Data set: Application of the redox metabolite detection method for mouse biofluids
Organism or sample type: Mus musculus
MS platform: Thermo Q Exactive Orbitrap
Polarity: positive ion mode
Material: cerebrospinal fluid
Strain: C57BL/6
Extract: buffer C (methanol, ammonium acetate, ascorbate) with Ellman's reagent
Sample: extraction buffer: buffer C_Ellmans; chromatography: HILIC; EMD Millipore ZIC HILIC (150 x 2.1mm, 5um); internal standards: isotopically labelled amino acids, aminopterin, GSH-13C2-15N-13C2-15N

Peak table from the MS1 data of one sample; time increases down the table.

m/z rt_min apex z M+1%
101.060 11.47 3.3e4 - -
180.110 11.47 3.3e4 - -
160.181 11.47 3.0e4 - -
153.127 11.47 2.5e4 - -
369.428 11.47 2.4e4 - -
139.075 11.47 2.0e4 - -
363.924 11.47 2.0e4 - -
336.105 11.47 1.9e4 - -
287.221 11.50 3.8e4 - -
123.117 11.50 3.4e4 - -
261.121 11.50 3.3e4 - -
177.055 11.50 3.0e4 - -
153.091 11.50 2.9e4 - -
758.219 11.50 2.6e4 - -
116.107 11.50 2.4e4 - -
309.227 11.50 2.3e4 - -
237.169 11.50 2.0e4 - -
265.111 11.54 6.4e4 - -
304.175 11.54 3.9e4 - -
177.039 11.54 3.9e4 - -
131.107 11.54 3.4e4 - -
520.436 11.54 3.0e4 - -
238.180 11.54 2.8e4 - -
251.046 11.54 2.7e4 - -
157.122 11.54 2.4e4 - -
577.413 11.54 2.1e4 - -
189.148 11.54 2.0e4 - -
122.071 11.54 2.0e4 - -
111.117 11.54 1.9e4 - -
148.025 11.58 4.3e4 - -
448.349 11.58 3.5e4 - -
112.039 11.58 3.2e4 - -
708.487 11.58 3.1e4 - -
230.140 11.58 2.8e4 - -
109.101 11.58 2.6e4 - -
122.096 11.58 2.6e4 - -
332.005 11.58 2.5e4 - -
254.175 11.58 2.4e4 - -
518.432 11.58 2.3e4 - -
132.077 11.58 2.3e4 - -
234.149 11.58 2.1e4 - -
217.007 11.61 1.0e5 - -
374.974 11.61 4.8e4 - -
231.950 11.61 3.5e4 - -
390.951 11.61 3.5e4 - -
236.051 11.61 3.4e4 - -
164.128 11.61 3.2e4 - -
211.019 11.61 2.9e4 - -
190.050 11.61 2.8e4 - -
193.991 11.61 2.7e4 - -
441.162 11.61 2.4e4 - -
236.113 11.61 2.4e4 - -
237.108 11.61 2.2e4 - -
193.008 11.61 2.1e4 - -
195.025 11.65 9.5e4 - -
232.984 11.65 5.9e4 - -
281.953 11.65 5.0e4 - -
211.003 11.65 4.9e4 - -
215.973 11.65 4.0e4 - -
268.925 11.65 3.2e4 - -
220.177 11.65 3.1e4 - -
191.958 11.65 3.1e4 - -
612.181 11.65 3.0e4 - -
287.957 11.65 2.9e4 - -
74.060 11.65 2.8e4 - -
253.179 11.65 2.8e4 - -
400.254 11.65 2.4e4 - -
415.211 11.69 5.0e4 - -
606.975 11.69 4.7e4 - -
327.077 11.69 4.1e4 - -
134.966 11.69 3.9e4 - -
362.211 11.69 3.5e4 - -
115.123 11.69 3.5e4 - -
140.118 11.69 3.4e4 - -
570.457 11.69 3.4e4 - -
158.118 11.69 3.3e4 - -
252.029 11.69 3.0e4 - -
190.924 11.69 3.0e4 - -
431.384 11.69 2.9e4 - -
244.190 11.69 2.9e4 - -
125.107 11.69 2.8e4 - -
588.446 11.69 2.8e4 - -
220.133 11.69 2.8e4 - -
231.097 11.69 2.7e4 - -
305.268 11.69 2.5e4 - -
417.238 11.69 2.5e4 - -
229.235 11.69 2.4e4 - -
203.143 11.69 2.2e4 - -
437.345 11.72 4.7e4 - -
350.326 11.72 4.4e4 - -
175.144 11.72 4.2e4 - -
214.180 11.72 4.0e4 - -
221.149 11.72 3.5e4 - -
111.055 11.72 3.5e4 - -
535.264 11.72 2.9e4 - -
380.337 11.72 2.9e4 - -
183.102 11.72 2.6e4 - -
312.228 11.72 2.5e4 - -
131.085 11.72 2.4e4 - -
170.165 11.72 2.1e4 - -
200.201 11.72 1.9e4 - -
230.916 11.72 1.8e4 - -
394.352 11.76 4.4e4 - -
132.102 11.76 2.8e4 - -
512.415 11.76 2.6e4 - -
142.086 11.76 2.4e4 - -
140.126 11.76 2.4e4 - -
432.238 11.76 2.1e4 - -
128.071 11.76 1.9e4 - -
620.169 11.80 5.2e4 - -
580.322 11.80 5.1e4 - -
641.148 11.80 3.9e4 - -
317.149 11.80 3.5e4 - -
212.164 11.80 3.2e4 - -
125.096 11.80 3.1e4 - -
285.200 11.80 3.1e4 - -
364.136 11.80 3.1e4 - -
630.050 11.80 3.0e4 - -
166.046 11.80 2.9e4 - -
449.366 11.80 2.8e4 - -
417.040 11.80 2.7e4 - -
336.105 11.80 2.7e4 - -
87.092 11.80 2.7e4 - -
621.163 11.80 2.6e4 - -
230.175 11.80 2.6e4 - -
310.086 11.83 7.4e4 - -
297.897 11.83 4.0e4 - -
102.091 11.83 3.1e4 - -
183.149 11.83 3.0e4 - -
278.269 11.83 2.8e4 - -
131.107 11.83 2.6e4 - -
421.321 11.83 2.2e4 - -
260.001 11.87 1.0e5 - -
382.836 11.87 6.7e4 - -
573.491 11.87 4.7e4 - -
338.923 11.87 4.5e4 - -
236.985 11.87 4.1e4 - -
221.008 11.87 4.0e4 - -
278.861 11.87 3.1e4 - -
758.220 11.87 3.0e4 - -
275.258 11.87 2.9e4 - -
493.408 11.87 2.3e4 - -
223.063 11.87 2.1e4 - -
244.023 11.91 8.7e4 - -
202.997 11.91 8.1e4 - -
218.974 11.91 7.7e4 - -
224.979 11.91 6.7e4 - -
240.956 11.91 6.1e4 - -
284.869 11.91 5.9e4 - -
183.965 11.91 4.9e4 - -
340.267 11.91 4.0e4 - -
138.091 11.91 3.8e4 - -
123.117 11.91 3.5e4 - -
223.945 11.91 3.3e4 - -
158.912 11.91 3.2e4 - -
204.913 11.91 3.2e4 - -
600.519 11.91 3.2e4 - -
292.942 11.91 3.2e4 - -
374.062 11.91 3.1e4 - -
460.269 11.91 3.0e4 - -
400.254 11.91 3.0e4 - -
237.108 11.91 2.9e4 - -
166.071 11.91 2.9e4 - -
179.064 11.91 2.8e4 - -
170.165 11.91 2.7e4 - -
112.039 11.91 2.7e4 - -
230.140 11.91 2.6e4 - -
129.066 11.91 2.5e4 - -
115.075 11.91 2.3e4 - -
156.102 11.91 2.2e4 - -
127.112 11.91 2.1e4 - -
158.165 11.91 2.0e4 - -
137.071 11.91 1.8e4 - -
240.142 11.94 3.8e4 - -
239.922 11.94 3.8e4 - -
312.228 11.94 2.3e4 - -
685.202 11.94 2.2e4 - -
194.154 11.94 1.9e4 - -
198.112 11.98 3.3e4 - -
138.055 11.98 2.9e4 - -
398.923 11.98 2.8e4 - -
180.894 11.98 2.8e4 - -
116.107 11.98 2.6e4 - -
166.046 11.98 2.5e4 - -
332.005 11.98 2.4e4 - -
203.150 12.02 1.1e5 - -
568.032 12.02 5.5e4 - -
482.405 12.02 4.9e4 - -
363.914 12.02 3.6e4 - -
157.122 12.02 3.1e4 - -
385.896 12.02 3.0e4 - -
170.117 12.02 2.6e4 - -
280.162 12.02 1.9e4 - -
154.050 12.02 1.9e4 - -
126.055 12.05 6.5e4 - -
424.363 12.05 4.3e4 - -
488.300 12.05 4.2e4 - -
336.310 12.05 3.7e4 - -
253.179 12.05 3.4e4 - -
106.086 12.05 3.2e4 - -
